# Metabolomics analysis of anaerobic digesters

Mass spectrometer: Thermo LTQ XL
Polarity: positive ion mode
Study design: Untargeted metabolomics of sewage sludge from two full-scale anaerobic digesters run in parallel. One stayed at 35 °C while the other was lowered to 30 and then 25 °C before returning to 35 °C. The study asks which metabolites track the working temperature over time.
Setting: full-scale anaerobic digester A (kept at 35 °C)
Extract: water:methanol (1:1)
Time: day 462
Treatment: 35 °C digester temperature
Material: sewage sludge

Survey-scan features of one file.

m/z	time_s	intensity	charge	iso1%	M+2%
272.258	414	6.8e4	1	17	47
230.248	414	2.5e4	-	-	-
274.296	414	1.8e4	-	-	-
274.305	414	1.2e4	-	-	-
435.251	414	1.0e4	-	-	-
274.265	415	6.7e4	-	-	-
527.384	415	2.3e4	-	-	-
274.238	415	2.2e4	-	-	-
330.311	415	1.9e4	-	-	-
164.106	415	1.6e4	-	-	-
274.248	415	1.5e4	-	-	-
643.468	415	1.2e4	-	-	-
242.284	416	2.8e5	1	10	-
258.242	416	1.2e5	1	15	-
358.368	416	3.5e4	-	-	-
303.308	416	1.8e4	-	-	-
585.425	416	1.4e4	-	-	-
378.321	416	8.1e3	-	-	-
368.425	417	1.3e5	1	24	-
556.404	417	1.5e4	2	97	-
316.296	417	1.4e4	-	-	-
60.044	418	2.9e5	-	-	-
64.015	418	1.8e5	-	-	-
285.102	418	1.8e4	-	-	-
614.947	418	9.3e3	-	-	-
112.888	418	8.9e3	-	-	-
274.260	419	4.0e4	-	-	-
340.394	419	1.6e4	-	-	-
274.267	419	1.1e5	1	26	-
274.279	419	1.0e5	1	18	-
274.281	419	8.1e4	1	22	-
165.109	419	6.4e4	-	-	-
520.331	419	5.8e4	1	24	-
274.289	419	3.3e4	-	-	-
541.261	419	2.3e4	-	-	-
274.253	419	1.8e4	-	-	-
286.107	419	1.1e4	-	-	-
101.071	420	3.5e5	-	-	-
527.885	420	1.2e4	-	-	-
284.098	421	1.7e5	-	-	-
322.054	421	4.2e4	-	-	-
498.363	421	1.2e4	-	-	-
306.081	421	1.2e4	-	-	-
359.371	421	1.1e4	-	-	-
525.287	421	1.0e4	-	-	-
274.267	422	6.6e4	-	-	-
178.125	422	1.1e4	-	-	-
302.305	423	7.4e4	-	-	-
328.321	423	3.3e4	1	21	-
69.044	423	3.2e4	-	-	-
356.352	423	2.8e4	-	-	-
518.316	423	1.9e4	-	-	-
313.154	423	1.8e4	-	-	-
104.992	423	1.2e4	-	-	-
312.362	423	9.9e3	-	-	-
438.378	423	9.5e3	-	-	-
316.321	423	9.3e3	-	-	-
81.044	423	9.0e3	-	-	-
391.284	423	8.5e3	-	-	-
246.242	424	7.8e4	1	15	-
284.331	424	3.9e4	1	29	-
364.091	424	8.3e3	-	-	-
170.128	425	9.6e3	-	-	-
557.255	425	8.1e3	-	-	-
330.336	426	4.3e4	1	23	-
288.117	426	1.0e4	-	-	-
165.109	427	9.3e4	-	-	-
124.086	427	1.3e4	-	-	-
79.989	427	3.1e5	-	-	-
362.326	427	2.2e4	1	30	-
373.351	427	1.2e4	-	-	-
260.222	427	1.1e4	-	-	-
60.044	428	3.4e5	-	-	-
320.294	428	1.6e4	-	-	-
124.094	428	1.0e4	-	-	-
630.442	428	9.5e3	-	-	-
256.299	428	8.3e3	-	-	-
244.263	429	2.0e5	1	14	-
83.060	429	1.3e4	-	-	-
207.159	429	9.7e3	-	-	-
228.268	430	3.0e4	-	-	-
214.252	430	2.9e4	-	-	-
370.331	431	4.8e4	-	-	-
262.201	431	1.7e4	-	-	-
419.276	431	1.4e4	-	-	-
260.258	431	1.2e4	-	-	-
572.399	431	9.3e3	-	-	-
219.214	431	8.1e3	-	-	-
569.313	432	1.4e4	-	-	-
286.106	432	1.3e4	-	-	-
526.431	432	1.1e4	-	-	-
164.171	432	1.0e4	-	-	-
225.134	432	8.1e3	-	-	-
164.113	433	3.4e4	-	-	-
536.326	433	1.8e4	-	-	-
164.102	433	1.1e4	-	-	-
346.306	433	1.1e4	-	-	-
415.324	433	9.2e3	-	-	-
371.265	433	8.1e3	-	-	-
165.109	434	9.8e4	-	-	-
288.253	434	8.8e4	-	-	-
218.211	434	6.0e4	-	-	-
564.357	434	5.8e4	1	32	-
372.347	434	4.8e4	-	-	-
585.287	434	2.3e4	-	-	-
114.091	434	1.7e4	-	-	-
514.357	434	9.6e3	-	-	-
200.237	435	5.3e4	-	-	-
286.118	435	2.9e4	-	-	-
247.209	435	2.7e4	-	-	-
344.167	435	2.0e4	-	-	-
390.357	435	1.2e4	-	-	-
562.342	435	1.1e4	-	-	-
268.097	436	1.8e4	-	-	-
391.284	436	9.3e3	-	-	-
287.116	436	8.1e4	-	-	-
334.295	436	6.7e4	1	16	-
186.221	436	4.9e4	-	-	-
112.895	436	1.6e4	-	-	-
289.256	436	1.4e4	-	-	-
371.334	436	1.2e4	-	-	-
302.269	436	1.1e4	-	-	-
588.408	436	8.6e3	-	-	-
60.044	437	3.7e5	-	-	-
258.279	437	2.5e4	-	-	-
316.196	437	1.9e4	-	-	-
124.094	437	1.3e4	-	-	-
392.254	437	1.3e4	-	-	-
378.239	437	1.1e4	-	-	-
117.113	437	9.9e3	-	-	-
398.002	437	9.1e3	-	-	-
403.229	438	1.5e4	-	-	-
378.321	438	1.1e4	-	-	-
105.042	439	1.0e4	-	-	-
111.066	440	1.5e4	-	-	-
178.125	440	1.3e4	-	-	-
739.570	441	1.4e4	-	-	-
230.242	441	1.1e4	-	-	-
64.015	442	2.3e5	-	-	-
279.159	442	1.4e4	-	-	-
358.368	442	1.3e4	-	-	-
79.989	443	2.6e5	-	-	-
165.109	444	1.1e5	1	9	-
286.273	444	6.8e4	1	24	-
608.383	444	5.9e4	1	26	-
337.125	444	1.7e4	-	-	-
580.352	444	1.6e4	-	-	-
202.216	444	1.4e4	-	-	-
297.126	444	1.3e4	-	-	-
326.066	444	1.2e4	-	-	-
158.153	444	1.0e4	-	-	-
112.050	444	7.8e3	-	-	-
629.313	444	2.2e4	-	-	-
427.389	444	2.0e4	-	-	-
146.099	444	9.5e3	-	-	-
376.226	445	1.2e4	-	-	-
130.159	446	3.5e5	1	4	-
81.044	446	9.5e3	-	-	-
74.096	447	5.9e4	-	-	-
346.331	447	1.2e4	-	-	-
286.122	447	1.1e4	-	-	-
391.284	447	9.1e3	-	-	-
279.170	448	1.0e5	1	12	-
399.357	448	3.6e4	-	-	-
306.263	448	9.7e3	-	-	-
435.250	448	9.1e3	-	-	-
364.091	448	8.8e3	-	-	-
274.237	449	2.0e4	-	-	-
390.357	449	1.3e4	-	-	-
164.079	449	9.3e3	-	-	-
321.152	450	2.4e4	-	-	-
359.218	450	2.1e4	-	-	-
298.185	451	6.9e4	-	-	-
359.222	451	3.8e4	-	-	-
360.737	451	2.9e4	-	-	-
345.188	451	2.0e4	-	-	-
329.149	451	1.2e4	-	-	-
285.289	451	1.1e4	-	-	-
400.361	451	7.9e3	-	-	-
164.140	451	7.9e3	-	-	-
359.240	452	4.0e4	-	-	-
755.431	452	1.8e4	-	-	-
303.141	452	1.7e4	-	-	-
359.211	452	1.6e4	-	-	-
359.255	452	1.5e4	-	-	-
361.229	452	6.8e4	2	42	-
698.485	452	3.3e4	2	93	-
754.438	452	2.0e4	-	-	-
371.326	452	1.5e4	-	-	-
287.146	452	1.3e4	-	-	-
320.118	452	1.2e4	-	-	-
717.467	453	3.4e5	1	33	6
340.259	453	1.3e5	2	43	-
407.205	453	9.8e3	-	-	-
652.411	454	3.4e4	-	-	-
265.154	454	3.3e4	-	-	-
673.340	454	2.1e4	-	-	-
286.107	454	2.0e4	-	-	-
358.367	454	1.1e4	-	-	-
360.236	455	2.5e5	-	-	-
319.115	455	7.8e4	-	-	-
753.435	455	4.7e4	-	-	-
358.270	455	3.7e4	-	-	-
268.098	455	3.5e4	-	-	-
286.119	455	3.4e4	-	-	-
262.201	455	1.9e4	-	-	-
624.379	455	1.8e4	-	-	-
260.222	455	1.3e4	-	-	-
289.113	455	1.2e4	-	-	-
266.157	455	1.2e4	-	-	-
199.180	455	1.2e4	-	-	-
463.302	455	1.2e4	-	-	-
737.565	456	1.3e5	1	44	-
165.109	456	1.1e5	1	8	-
112.895	456	1.4e4	-	-	-
546.487	456	1.0e4	-	-	-
194.603	456	8.6e3	-	-	-
250.180	457	1.5e4	-	-	-
288.117	457	1.4e4	-	-	-
653.414	457	1.3e4	-	-	-
286.122	458	1.0e4	-	-	-
359.244	459	2.2e4	-	-	-
197.164	459	1.1e4	-	-	-
123.091	460	2.4e5	-	-	-
343.295	460	1.3e4	-	-	-
279.159	461	1.8e4	-	-	-
60.044	462	3.4e5	-	-	-
165.109	462	1.2e5	-	-	-
81.987	462	2.0e4	-	-	-
318.181	462	1.7e4	-	-	-
164.098	462	9.7e3	-	-	-
105.042	463	1.5e4	-	-	-
380.254	463	1.5e4	-	-	-
180.978	463	1.1e4	-	-	-
289.096	464	2.3e4	-	-	-
717.367	464	1.0e4	-	-	-
155.154	465	4.7e4	-	-	-
755.429	465	1.2e4	-	-	-
192.141	466	3.6e4	-	-	-
337.212	466	3.1e4	-	-	-
696.438	466	2.3e4	1	49	-
502.372	466	1.7e4	-	-	-
325.072	466	1.7e4	-	-	-
161.107	467	1.1e5	1	10	-
144.080	467	6.6e4	-	-	-
60.044	467	3.9e5	-	-	-
79.989	467	3.8e5	-	-	-
246.206	467	1.9e5	-	-	-
122.096	467	2.0e4	-	-	-
150.094	467	8.8e3	-	-	-
178.125	468	2.0e4	-	-	-
146.980	468	1.2e4	-	-	-
82.970	468	8.6e3	-	-	-
370.179	469	2.2e4	-	-	-
178.133	469	1.2e4	-	-	-
247.209	470	2.4e4	-	-	-
59.061	470	1.7e4	-	-	-
740.463	470	1.6e4	1	58	-
389.713	470	1.4e4	-	-	-
362.210	470	1.1e4	-	-	-
124.086	470	1.1e4	-	-	-
411.321	470	1.1e4	-	-	-
289.113	470	1.0e4	-	-	-
479.276	470	9.1e3	-	-	-
379.248	471	3.7e4	2	38	-
761.394	471	9.7e3	-	-	-
96.921	471	8.2e3	-	-	-
344.254	472	4.1e4	-	-	-
114.091	472	2.2e4	-	-	-
784.491	472	1.2e4	-	-	-
172.152	472	9.8e3	-	-	-
370.331	472	9.1e3	-	-	-
64.015	473	2.8e5	-	-	-
74.096	473	8.3e4	-	-	-
360.236	473	2.7e4	-	-	-
391.284	473	1.1e4	-	-	-
165.109	474	2.1e5	1	3	-
286.122	474	1.3e4	-	-	-
435.250	474	1.0e4	-	-	-
389.714	475	1.2e4	-	-	-
326.067	476	1.4e4	-	-	-
368.752	476	1.3e4	2	47	-
100.112	476	8.6e3	-	-	-
160.107	476	1.1e4	-	-	-
401.763	477	1.8e4	-	-	-
411.726	478	1.7e4	-	-	-
69.044	478	1.4e4	-	-	-
712.432	478	1.2e4	-	-	-
117.113	478	1.1e4	-	-	-
358.367	478	8.4e3	-	-	-
60.044	479	3.6e5	-	-	-
380.300	479	2.5e4	-	-	-
164.099	479	1.3e4	-	-	-
401.261	480	4.3e4	-	-	-
325.072	480	1.7e4	-	-	-
146.094	480	1.4e4	-	-	-
225.134	480	1.2e4	-	-	-
232.190	480	1.2e4	-	-	-
336.192	480	1.1e4	-	-	-
345.257	480	9.4e3	-	-	-
165.109	481	2.2e5	1	4	-
178.122	481	2.0e4	-	-	-
398.001	481	8.2e3	-	-	-
60.044	482	3.6e5	-	-	-
433.739	482	2.1e4	2	45	-
180.138	482	1.7e4	-	-	-
475.324	482	1.6e4	2	47	-
267.170	482	1.5e4	-	-	-
104.992	482	1.4e4	-	-	-
412.228	482	1.1e4	-	-	-
372.347	482	8.4e3	-	-	-
453.343	483	1.0e5	1	10	-
263.142	483	4.9e4	-	-	-
402.313	483	3.0e4	2	37	-
419.276	483	1.8e4	-	-	-
404.791	483	1.1e4	-	-	-
472.316	484	1.2e5	2	47	-
412.778	484	2.4e4	-	-	-
164.117	484	1.9e4	-	-	-
268.103	484	1.9e4	-	-	-
164.121	484	1.2e4	-	-	-
483.311	484	1.1e4	-	-	-
380.218	484	8.1e3	-	-	-
423.275	485	5.6e4	2	39	-
164.113	485	4.1e4	-	-	-
267.133	485	1.7e4	-	-	-
366.202	485	1.5e4	-	-	-
304.248	485	1.3e4	-	-	-
95.060	485	9.2e3	-	-	-
97.076	485	9.3e3	-	-	-
370.331	485	7.9e3	-	-	-
138.091	486	1.5e5	-	-	-
453.845	486	4.1e4	-	-	-
121.064	486	3.7e4	-	-	-
434.791	486	2.5e4	2	48	-
424.326	486	2.1e4	2	66	-
268.097	486	1.9e4	-	-	-
387.245	486	1.5e4	-	-	-
464.333	486	1.2e4	-	-	-
309.097	486	1.1e4	-	-	-
83.060	486	1.0e4	-	-	-
208.990	486	9.2e3	-	-	-
463.302	487	1.6e4	-	-	-
146.099	487	1.3e4	-	-	-
295.165	488	3.2e4	-	-	-
114.091	488	1.6e4	-	-	-
164.113	489	6.7e4	-	-	-
124.088	489	1.2e4	-	-	-
309.180	490	2.1e4	-	-	-
456.803	490	1.7e4	2	65	-
281.149	490	1.4e4	-	-	-
81.044	490	1.3e4	-	-	-
100.112	490	1.2e4	-	-	-
96.921	490	8.7e3	-	-	-
235.074	491	4.6e4	-	-	-
177.102	491	1.4e4	-	-	-
111.091	491	9.6e3	-	-	-
118.086	492	6.7e4	-	-	-
467.301	492	3.3e4	2	50	-
242.087	492	1.3e4	-	-	-
273.030	492	8.9e3	-	-	-
60.044	493	3.8e5	-	-	-
165.109	493	2.5e5	1	6	-
445.287	493	5.0e4	2	55	-
409.259	493	2.1e4	-	-	-
355.023	493	1.2e4	-	-	-
479.276	493	1.1e4	-	-	-
470.829	493	9.1e3	-	-	-
422.268	493	9.0e3	-	-	-
431.773	493	8.3e3	-	-	-
260.222	493	7.7e3	-	-	-
333.042	493	1.3e5	1	11	8
330.238	493	2.8e4	-	-	-
268.097	493	2.7e4	-	-	-
446.339	493	2.1e4	2	47	-
286.108	493	2.0e4	-	-	-
455.752	493	1.7e4	2	89	-
81.987	493	1.4e4	-	-	-
112.895	493	1.3e4	-	-	-
263.178	493	9.9e3	-	-	-
200.139	493	9.8e3	-	-	-
192.138	493	9.8e3	-	-	-
164.103	494	2.3e4	-	-	-
249.126	494	1.6e4	-	-	-
189.032	494	1.3e4	-	-	-
192.141	495	5.8e4	-	-	-
316.223	495	2.3e4	-	-	-
109.076	495	1.9e4	-	-	-
468.854	495	1.3e4	-	-	-
202.180	496	4.6e4	-	-	-
237.123	496	3.9e4	-	-	-
370.997	496	2.0e4	-	-	-
164.140	496	1.5e4	-	-	-
468.353	496	1.3e4	-	-	-
419.723	496	1.1e4	-	-	-
164.096	496	1.1e4	-	-	-
167.110	496	9.3e3	-	-	-
477.765	497	2.2e4	-	-	-
346.233	497	2.0e4	-	-	-
117.113	497	1.5e4	-	-	-
